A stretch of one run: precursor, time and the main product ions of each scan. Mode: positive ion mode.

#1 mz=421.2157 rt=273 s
TOP (60-100%): 421.2185
HIGH (25-60%): 419.2383; 419.2765
MID (5-25%): 89.9383; 99.0469; 107.0850; 119.0860; 125.0914; 148.0157; 149.0916; 155.1059; 170.0611; 211.0941; 211.1313; 225.1090; 233.1141; 246.1055; 247.1702; 261.1466; 277.0970; 291.1508; 309.1646; 320.1876; 321.1809; 339.1773; 387.2163; 401.2489; 419.1622

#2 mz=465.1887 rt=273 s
TOP (60-100%): 105.0330; 149.0198; 149.0588; 193.0862; 237.0715; 341.0990; 463.2658
HIGH (25-60%): 97.0694; 99.0420; 117.0703; 158.0713; 183.0939; 189.0821; 209.1341; 221.1592; 255.1573; 256.0346; 260.1581; 263.1295; 305.2084; 320.1698; 327.2631; 340.9664; 349.1948; 411.2381; 427.2661; 429.2448; 449.2529

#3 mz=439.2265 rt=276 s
TOP (60-100%): 439.2296
MID (5-25%): 98.9688; 105.0341; 135.1175; 144.1828; 160.0950; 177.1202; 184.0745; 216.1235; 221.1445; 301.1513; 330.1973; 335.1835; 358.0591; 367.2097; 387.2546; 393.1436; 407.2824; 436.2770; 437.2744
LOW (0-5%): 135.0782; 165.0915; 167.0541; 215.0959; 227.1300; 275.1215; 380.2230; 408.2620

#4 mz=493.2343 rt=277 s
TOP (60-100%): 493.2394
MID (5-25%): 91.0549; 124.0818; 131.9928; 161.1306; 169.1006; 209.0795; 233.1543; 246.1497; 251.1779; 261.1049; 262.1082; 268.1651; 291.1892; 296.1967; 305.1726; 305.2050; 306.2165; 333.1010; 337.0984; 379.6766; 443.2712; 451.7891; 458.2853; 461.2577; 475.3095; 491.2681; 491.3065

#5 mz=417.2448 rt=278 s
TOP (60-100%): 227.1264; 399.2354
HIGH (25-60%): 245.1332
MID (5-25%): 109.0983; 137.0966; 157.0781; 171.1036; 202.1211; 209.1165; 210.1272; 215.1717; 228.1290; 229.1415; 230.1512; 235.1396; 249.1653; 261.1075; 263.1424; 271.1982; 348.1516; 361.2353; 379.2453; 380.2508; 381.2191; 400.2440; 401.2509; 415.2000; 415.2503

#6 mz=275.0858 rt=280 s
TOP (60-100%): 275.0879
HIGH (25-60%): 105.0341
MID (5-25%): 93.0782; 95.0817; 108.0920; 119.0830; 120.0578; 123.0796; 131.0853; 141.0890; 143.1130; 155.1108; 159.0753; 163.0739; 217.0979; 217.1214; 217.1887; 228.0989; 233.0923; 241.1900; 243.1626; 251.0834; 257.1511; 259.1649; 273.1544
LOW (0-5%): 133.1007; 169.0800; 174.1403

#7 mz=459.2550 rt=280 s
TOP (60-100%): 253.1420; 441.2481
HIGH (25-60%): 227.1278; 271.1501
MID (5-25%): 99.0420; 105.0681; 109.1034; 111.0777; 125.0975; 133.0987; 153.0502; 171.0972; 186.0570; 195.1305; 202.0872; 245.1393; 251.1558; 254.1444; 257.2354; 355.1682; 423.2356; 424.2397; 426.2519; 439.2817; 442.2485; 442.3074; 443.2430; 457.2597

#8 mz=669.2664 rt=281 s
TOP (60-100%): 669.2667
MID (5-25%): 107.0870; 123.0784; 128.0606; 129.0695; 143.1058; 145.0962; 163.0780; 169.1911; 175.1110; 192.1206; 209.1514; 245.0681; 258.1577; 276.1216; 277.2209; 278.1671; 291.1170; 300.1860; 337.1921; 369.9579; 397.7099; 453.2314; 472.2842; 532.3262; 609.2420; 609.3578; 650.2709

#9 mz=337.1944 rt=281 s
TOP (60-100%): 335.2201
HIGH (25-60%): 337.1952
MID (5-25%): 109.0533; 109.1072; 111.0764; 119.0805; 124.0729; 137.0923; 138.9998; 143.0868; 159.0778; 182.1214; 197.0403; 219.0297; 219.1265; 223.1006; 223.1357; 235.1061; 236.1101; 247.1328; 251.1212; 257.2418; 271.0836; 275.2007; 305.1737; 310.6895; 329.1794; 335.2636

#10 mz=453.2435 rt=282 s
TOP (60-100%): 453.2444
HIGH (25-60%): 227.1276; 451.2619
MID (5-25%): 105.0709; 107.0858; 121.0598; 121.1040; 130.0767; 133.1054; 145.1011; 155.0689; 189.1123; 203.1429; 209.1165; 247.1281; 269.0973; 273.1789; 277.1801; 291.1907; 335.1765; 342.1536; 343.2224; 366.1593; 371.2519; 383.2026; 399.2540; 403.2804; 451.1920

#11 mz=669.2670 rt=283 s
TOP (60-100%): 669.2742
MID (5-25%): 105.0342; 107.0496; 119.0926; 143.1036; 159.1156; 163.0716; 219.1415; 260.1936; 270.8220; 283.1545; 288.2829; 289.2917; 306.2238; 309.1077; 365.1953; 407.1584; 414.2415; 421.2511; 423.2325; 462.2364; 464.2433; 479.0875; 511.3047; 533.3197; 539.3218; 605.0031; 653.3601

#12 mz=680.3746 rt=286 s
TOP (60-100%): 365.1355
HIGH (25-60%): 337.1075
MID (5-25%): 117.0683; 123.0785; 125.0989; 131.0840; 139.0773; 143.0703; 153.0897; 176.0821; 193.1252; 289.1735; 335.2254; 338.1071; 339.1090; 366.1402; 367.1439; 386.2210; 387.2323; 411.2350; 415.2372; 467.2726; 475.2582; 627.3411; 628.3405; 677.4074; 678.3654; 678.4161

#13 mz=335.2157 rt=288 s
TOP (60-100%): 335.2178
MID (5-25%): 150.0613; 333.2021
LOW (0-5%): 106.0336; 107.0465; 111.0438; 147.1147; 149.0604; 157.1178; 173.1289; 185.0835; 191.1461; 193.1027; 195.1025; 205.1211; 221.1680; 222.0855; 223.0970; 227.0460; 227.0909; 239.1470; 250.9855; 269.0772; 271.1423; 296.1451; 297.2307; 299.2496; 305.2117

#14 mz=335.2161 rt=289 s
TOP (60-100%): 335.2180
MID (5-25%): 150.0621; 333.2032
LOW (0-5%): 105.0316; 115.0505; 135.0019; 137.1285; 149.0588; 151.0648; 151.0912; 168.0937; 185.1170; 208.0887; 223.0938; 227.1688; 253.1509; 254.1007; 269.0446; 276.1710; 280.2348; 283.2097; 290.1654; 293.1433; 298.2462; 317.1742; 317.2108; 319.1906; 333.1602

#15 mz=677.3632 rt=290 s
TOP (60-100%): 365.1340
HIGH (25-60%): 335.2169; 336.2209; 337.1071; 366.1365
MID (5-25%): 105.0355; 119.0849; 139.0700; 139.1098; 143.1090; 149.0574; 159.0877; 163.0734; 227.1240; 237.1533; 301.1580; 334.2048; 351.2194; 355.1844; 390.2473; 445.2415; 455.2499; 457.2438; 483.9117; 545.3677; 564.2581; 639.3210; 675.3713

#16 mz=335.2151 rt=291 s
TOP (60-100%): 335.2160
HIGH (25-60%): 149.0584; 333.2043
MID (5-25%): 105.0334; 106.0390; 109.0990; 133.1053; 137.0960; 150.0605; 161.1003; 165.0916; 182.0196; 189.1314; 197.1548; 203.1740; 217.0130; 245.0713; 250.8252; 251.0236; 257.2132; 268.0675; 275.2107; 277.1038; 291.1838; 301.0927; 319.1747; 325.1447; 333.1710

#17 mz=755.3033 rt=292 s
TOP (60-100%): 755.3077
MID (5-25%): 118.0727; 129.0690; 155.0851; 159.1153; 169.1053; 171.1166; 181.1017; 195.1166; 247.1357; 277.1778; 327.2305; 337.0933; 381.2663; 405.2444; 443.2409; 451.2239; 457.2120; 510.2510; 519.7135; 664.7895; 667.8738; 703.4141; 721.3523; 737.4526; 738.3786; 753.2844; 753.4418

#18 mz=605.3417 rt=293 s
TOP (60-100%): 365.1337
HIGH (25-60%): 603.3901
MID (5-25%): 99.0459; 139.0750; 141.0913; 151.1078; 171.1023; 205.1168; 227.1290; 245.1397; 261.1097; 293.2116; 304.1394; 337.1037; 338.1088; 366.1365; 367.1489; 368.1492; 383.1904; 387.2446; 414.2195; 417.2671; 419.2655; 433.2250; 445.2512; 569.2944; 587.3435; 603.3484

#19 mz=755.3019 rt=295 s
TOP (60-100%): 755.3073
MID (5-25%): 117.0702; 120.0794; 122.0635; 153.0911; 169.1022; 175.0832; 184.1111; 194.1068; 195.1164; 196.1397; 220.1549; 222.1388; 233.0951; 235.1485; 253.1565; 266.0495; 309.1386; 374.2022; 392.8791; 395.1815; 417.1390; 428.2363; 429.2202; 495.2875; 704.7672; 752.4135; 753.3864

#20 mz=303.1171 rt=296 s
TOP (60-100%): 303.1183
MID (5-25%): 107.0548; 107.0816; 110.0892; 123.0806; 132.0819; 143.1130; 151.1475; 153.0895; 165.1273; 204.1954; 213.1642; 219.1062; 222.1923; 235.0542; 241.1221; 245.0650; 246.1025; 257.1174; 258.1418; 260.0972; 262.1082; 265.2073; 267.1935; 281.1394; 295.1438; 301.1409; 301.2617

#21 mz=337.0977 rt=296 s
TOP (60-100%): 219.1298; 321.1647
HIGH (25-60%): 103.0549; 109.0636; 117.8719; 119.0491; 124.9959; 131.1035; 139.1076; 149.0625; 149.0990; 151.0888; 163.1076; 165.0507; 171.0946; 211.0916; 215.1513; 216.0885; 221.0824; 233.1500; 259.1682; 293.2308; 297.0390; 303.1537; 332.9197; 333.2390; 335.1817; 335.2173

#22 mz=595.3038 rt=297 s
TOP (60-100%): 595.3079
HIGH (25-60%): 593.3376
MID (5-25%): 105.0422; 121.0640; 125.0943; 155.1064; 155.1281; 163.0743; 193.1276; 227.1305; 233.1590; 275.2005; 308.1503; 311.2186; 321.1511; 337.0987; 351.2187; 387.2385; 389.2436; 393.2616; 395.2117; 401.2223; 403.2359; 416.2076; 437.2691; 447.4173; 575.3745; 579.4078

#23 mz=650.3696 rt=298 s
TOP (60-100%): 337.1016
MID (5-25%): 119.0620; 121.0661; 125.0951; 154.1045; 157.0978; 177.1517; 185.0926; 219.1736; 365.1310; 382.2272; 407.2446; 412.2522; 415.2320; 454.2387; 471.2726; 473.2190; 488.2421; 581.3586; 596.3502; 596.3905; 597.3253; 601.3251; 613.3732; 614.3633; 631.3606; 648.3637; 650.3628

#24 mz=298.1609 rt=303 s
TOP (60-100%): 163.0745
HIGH (25-60%): 101.0586; 105.0316
MID (5-25%): 106.0364; 109.0678; 109.1020; 133.0640; 164.0757; 257.2489; 279.1857; 279.2327
LOW (0-5%): 95.0507; 109.0242; 111.0829; 119.0860; 125.0937; 127.0761; 127.1097; 159.1180; 167.1055; 179.1076; 194.0711; 197.1855; 205.0771; 212.1379; 246.2460; 275.7881; 279.1608

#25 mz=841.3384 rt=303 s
TOP (60-100%): 841.3489
MID (5-25%): 91.0527; 144.0874; 154.0751; 169.1025; 173.1239; 174.1403; 180.0961; 201.1285; 207.1140; 221.1320; 227.1313; 229.1180; 235.1396; 279.1721; 383.2297; 397.2145; 489.2670; 497.5518; 507.1276; 510.4955; 589.3588; 601.2567; 602.2722; 632.3776; 831.3097; 837.4316; 838.5020

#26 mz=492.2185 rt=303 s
TOP (60-100%): 149.0601
HIGH (25-60%): 105.0325; 117.0897; 193.0860; 341.1020
MID (5-25%): 106.0329; 109.1020; 125.0582; 149.0204; 150.0643; 159.1205; 165.0890; 181.0793; 194.0887; 207.0682; 251.1307; 261.1148; 265.1086; 297.1421; 300.1344; 342.1055; 374.2072; 377.2053; 399.1389; 420.2802; 455.3065; 477.3151; 489.2990

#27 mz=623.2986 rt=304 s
TOP (60-100%): 623.3029
MID (5-25%): 123.0805; 177.0565; 181.1192; 261.0501; 337.1064; 585.3123; 621.3791
LOW (0-5%): 91.0579; 107.0828; 109.0968; 110.1000; 183.0965; 191.1076; 195.1386; 244.1102; 249.1495; 263.0782; 309.1742; 327.8602; 397.2379; 415.2774; 425.9232; 429.2409; 463.2450; 589.3711; 621.2785; 621.3186

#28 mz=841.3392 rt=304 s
TOP (60-100%): 841.3464
MID (5-25%): 109.0642; 131.0846; 145.1009; 158.1047; 181.1246; 185.1360; 193.0971; 195.0637; 221.1310; 222.1343; 279.1723; 283.1295; 307.1668; 311.2151; 339.1880; 361.1736; 421.2013; 481.2237; 490.7320; 537.6600; 568.3363; 601.2621; 661.3491; 698.2745; 700.3345; 837.4588; 839.4846

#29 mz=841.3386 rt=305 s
TOP (60-100%): 841.3463
MID (5-25%): 117.0698; 145.1025; 157.1011; 180.0934; 191.1051; 194.1043; 221.1342; 279.1717; 321.2079; 338.1054; 481.2230; 503.2086; 541.2358; 548.2832; 606.8819; 633.3629; 736.2738; 837.4019; 839.4603
LOW (0-5%): 125.0559; 135.1129; 186.1303; 371.1980; 383.8993; 421.1977; 504.4760; 545.3383

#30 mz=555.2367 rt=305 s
TOP (60-100%): 555.2394
MID (5-25%): 117.0687; 121.1006; 133.1018; 143.1160; 161.0993; 195.0999; 209.1583; 227.1320; 227.1654; 233.1151; 264.1755; 269.1851; 292.2069; 320.0454; 366.1362; 367.2058; 393.1042; 411.1555; 411.2281; 475.2393; 495.2115; 521.3429; 522.3653; 537.3331; 538.3221; 539.3575; 553.3149

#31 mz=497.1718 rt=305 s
TOP (60-100%): 497.1760
MID (5-25%): 167.1040; 187.1406; 239.1238; 261.1076; 295.1902
LOW (0-5%): 101.0385; 105.0332; 105.0708; 145.1034; 149.1377; 159.1129; 189.1259; 191.1059; 209.1572; 221.0854; 243.1657; 248.1402; 275.1688; 291.1494; 337.1061; 363.1635; 377.2617; 443.3118; 453.2695; 461.2854; 461.3207; 477.3129

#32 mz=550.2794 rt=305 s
TOP (60-100%): 233.1513; 473.2399
HIGH (25-60%): 119.0833; 145.0996; 173.1312; 234.1582; 474.2375; 547.3131; 547.3586; 548.3627
MID (5-25%): 117.0733; 131.0842; 174.1415; 190.0923; 191.0336; 192.0958; 196.1037; 229.1601; 235.1526; 245.0681; 293.1724; 413.2161; 475.2364; 495.3368; 529.2964; 532.3159; 548.3287; 550.2823

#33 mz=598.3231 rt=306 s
TOP (60-100%): 598.3275
HIGH (25-60%): 595.3410
MID (5-25%): 122.0761; 125.0929; 147.1174; 153.0922; 201.1615; 211.0971; 227.1300; 249.1468; 265.1706; 279.2095; 285.1172; 361.1851; 365.1408; 395.2280; 411.2083; 413.2255; 415.2243; 451.2743; 459.7820; 479.3139; 563.3501; 565.2873; 579.4011; 583.3141; 596.3474
LOW (0-5%): 152.1147

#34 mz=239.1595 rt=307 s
TOP (60-100%): 163.0747
HIGH (25-60%): 105.0331; 239.1602
MID (5-25%): 106.0345; 139.0766; 164.0777; 209.0681
LOW (0-5%): 91.0505; 94.0455; 95.0857; 97.0616; 99.0421; 104.9995; 109.0658; 165.0796; 172.0974; 183.0161; 193.1582

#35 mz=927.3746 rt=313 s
TOP (60-100%): 927.3834
MID (5-25%): 105.0668; 124.0883; 131.0829; 147.0796; 155.0854; 164.0738; 165.0705; 195.1179; 197.1258; 219.1151; 222.1322; 227.1302; 233.1316; 293.1761; 365.2072; 366.2222; 507.2352; 567.2595; 613.3455; 627.2650; 687.2946; 747.3018; 906.5169; 923.4306; 924.0112; 924.4261; 924.5317

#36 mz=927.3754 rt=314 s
TOP (60-100%): 927.3820
MID (5-25%): 121.0633; 123.0796; 167.0818; 171.0814; 181.1004; 189.0942; 189.1639; 203.0821; 205.0986; 209.1336; 219.1148; 220.1136; 221.1310; 224.1285; 247.1438; 263.1357; 269.1522; 305.1924; 306.1907; 342.2081; 365.2111; 507.2342; 607.3662; 627.2784; 687.3020; 859.4767; 925.4291

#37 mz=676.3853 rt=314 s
TOP (60-100%): 337.1035; 365.1337
HIGH (25-60%): 107.0837; 163.0747; 227.1266; 335.2176; 366.1362; 415.2268; 453.2439; 623.3417; 641.3487; 676.3908
MID (5-25%): 149.0564; 153.1257; 163.1125; 283.1550; 337.2317; 338.1106; 343.1492; 363.2124; 397.2236; 455.2415; 471.2597; 539.3392; 624.3433; 625.3371; 642.3499; 659.3678

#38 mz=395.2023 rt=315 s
TOP (60-100%): 177.0896
HIGH (25-60%): 105.0317
MID (5-25%): 92.0585; 123.1113; 137.0516; 163.0871; 163.1124; 172.9771; 183.1428; 195.1037; 201.1090; 202.1109; 218.0448; 227.0608; 238.1149; 250.1671; 273.1667; 274.1722; 281.1523; 299.1153; 352.1318; 358.2693; 363.2311; 367.1978; 377.1984; 388.2348; 393.2232; 393.2606

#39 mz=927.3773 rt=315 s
TOP (60-100%): 927.3806
MID (5-25%): 105.0683; 116.0742; 117.0702; 118.0748; 129.0660; 131.0874; 137.0950; 143.0877; 160.0872; 163.1073; 181.0984; 189.0955; 205.1052; 207.1132; 229.1004; 233.1317; 305.1904; 365.2063; 426.2389; 501.3320; 566.3453; 567.2538; 568.2629; 583.2583; 923.0031; 923.4243; 925.4656

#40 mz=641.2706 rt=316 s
TOP (60-100%): 641.2775
MID (5-25%): 95.0848; 115.0526; 128.0623; 129.0679; 143.0841; 157.1013; 197.1322; 199.1506; 207.1405; 260.1642; 590.3286; 624.3590; 625.4018; 639.3339; 639.3876
LOW (0-5%): 117.0640; 120.0869; 135.1151; 142.0810; 145.1012; 159.1178; 241.1218; 259.1729; 265.1035; 332.1580; 363.8758; 422.1952

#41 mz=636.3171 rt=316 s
TOP (60-100%): 559.2717
HIGH (25-60%): 259.1685; 260.1689; 319.1860
MID (5-25%): 107.0847; 115.0569; 129.0668; 135.0781; 143.0853; 145.1043; 161.0951; 165.0863; 199.1467; 261.1030; 320.1972; 331.1841; 335.2101; 337.1054; 365.1308; 380.2212; 397.2205; 499.2578; 560.2834; 561.2845; 581.3780; 617.4059; 633.3387; 634.3513

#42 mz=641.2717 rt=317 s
TOP (60-100%): 641.2769
MID (5-25%): 75.0111; 92.0624; 105.0714; 109.0997; 121.0991; 135.0782; 149.0590; 189.1641; 201.1528; 227.1252; 229.1510; 295.2256; 311.2118; 315.1157; 331.1956; 335.2156; 338.9870; 359.2263; 367.2516; 402.2107; 440.2845; 539.3056; 587.4391; 604.3676; 625.3334; 638.3004; 639.3438

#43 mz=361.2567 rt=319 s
TOP (60-100%): 163.0742
HIGH (25-60%): 105.0326
MID (5-25%): 164.0771; 201.1459; 217.1388
LOW (0-5%): 106.0364; 173.1290; 209.1520

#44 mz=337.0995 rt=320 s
TOP (60-100%): 337.1032
MID (5-25%): 335.1804; 335.2152
LOW (0-5%): 109.9685; 121.1033; 137.0632; 146.0723; 147.1123; 152.1192; 154.0748; 181.1405; 182.1023; 182.9242; 210.1125; 250.1167; 253.2424; 267.0426; 280.1364; 283.1024; 291.1844; 297.1790; 299.1221; 303.2106; 304.2292; 305.0968; 310.1425; 318.2051; 321.2375

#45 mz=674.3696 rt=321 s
TOP (60-100%): 105.0317; 163.0742; 365.1338
HIGH (25-60%): 149.0598; 164.0754; 227.1281; 315.1193; 337.1010; 343.1547
MID (5-25%): 125.0942; 181.1219; 197.1154; 225.0760; 243.1296; 317.1272; 332.1453; 344.1577; 360.1820; 361.2133; 363.1615; 415.2244; 467.7101; 469.2322; 487.2603; 489.3499; 637.3497; 655.3476; 672.3239

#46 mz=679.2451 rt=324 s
TOP (60-100%): 337.1028; 365.1338
HIGH (25-60%): 366.1370
MID (5-25%): 338.1043; 365.2222; 367.1399
LOW (0-5%): 149.0579; 163.0737; 187.1106; 677.3954

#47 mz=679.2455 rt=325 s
TOP (60-100%): 365.1340
HIGH (25-60%): 337.1034; 366.1368
MID (5-25%): 338.1086
LOW (0-5%): 163.0739; 367.1395

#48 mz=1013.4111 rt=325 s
TOP (60-100%): 1013.4160
MID (5-25%): 143.0844; 167.0891; 169.0986; 171.1118; 205.1025; 207.1107; 209.1239; 218.1073; 219.1210; 221.1266; 243.1451; 271.1423; 331.2027; 391.2138; 413.2097; 473.2322; 592.2963; 593.2633; 594.2656; 651.3964; 653.2913; 699.4245; 713.3220; 773.3316; 833.3325; 835.3632; 1010.4570

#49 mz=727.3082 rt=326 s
TOP (60-100%): 727.3122
HIGH (25-60%): 411.2342
MID (5-25%): 117.0716; 122.0746; 125.0945; 133.0754; 133.0999; 136.0806; 225.1613; 267.1144; 277.2095; 337.1089; 373.2307; 394.2756; 395.2286; 411.1858; 412.2442; 413.2365; 415.2025; 417.2549; 427.2077; 487.2195; 589.3487; 637.4469; 646.3043; 713.4376; 725.3487; 725.4659

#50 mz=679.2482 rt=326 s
TOP (60-100%): 365.1345
HIGH (25-60%): 337.1035; 366.1396
MID (5-25%): 338.1057; 367.1305; 677.4140
LOW (0-5%): 149.0600; 223.1324; 293.2102; 308.1399; 339.1096

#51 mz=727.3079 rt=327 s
TOP (60-100%): 727.3138
MID (5-25%): 123.0797; 129.0687; 131.0869; 133.0982; 135.0780; 137.0950; 142.0752; 143.0831; 149.0573; 155.0845; 156.0911; 168.0884; 181.0977; 184.1201; 225.1603; 228.1361; 251.1239; 267.1693; 337.0983; 337.2170; 411.2325; 412.2414; 487.2236; 488.2244; 553.2806; 709.4217; 724.3664

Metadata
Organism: Homo sapiens
Mass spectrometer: maXis
Material: skin swab
Project: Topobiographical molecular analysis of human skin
